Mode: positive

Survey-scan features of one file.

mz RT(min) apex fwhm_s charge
158.004 6.68 2.2e1 10 -
115.967 6.68 1.5e1 12 -
113.019 6.68 1.0e1 4 -
124.963 6.69 4.1e0 2 -
126.962 6.71 9.1e0 2 -
182.975 6.71 1.6e1 5 -
241.891 6.71 1.5e1 12 -
112.955 6.71 1.5e1 5 -
176.981 6.71 6.7e0 4 -
141.961 6.72 4.3e1 4 1
129.948 6.72 4.1e0 7 -
149.021 6.74 3.0e0 3 -
143.960 6.76 1.3e1 14 -
112.517 6.76 8.1e0 3 -
831.274 6.76 4.6e0 5 -
171.991 6.77 1.8e1 3 -
100.013 6.78 3.0e0 5 -
169.982 6.79 1.9e1 5 -
141.964 6.81 4.4e1 7 -
171.149 6.82 6.1e0 3 -
112.091 6.83 3.0e0 3 -
159.966 6.84 2.1e1 8 -
149.948 6.84 9.1e0 5 -
208.949 6.86 4.1e0 5 -
831.276 6.86 4.1e0 6 -
112.963 6.87 1.4e1 4 -
171.994 6.89 1.5e1 8 -
117.932 6.89 8.1e0 5 -
112.521 6.89 5.1e0 5 -
159.968 6.90 1.6e1 14 -
142.963 6.90 5.2e0 5 -
102.031 6.92 4.2e0 5 -
241.881 6.93 1.1e1 6 -
158.004 6.93 1.7e1 7 -
199.984 6.95 5.1e0 6 -
124.952 6.95 4.1e0 3 -
125.968 6.96 7.1e0 4 -
131.966 6.96 5.1e0 7 -
581.308 6.97 9.1e0 3 -
169.976 6.98 1.8e1 6 -
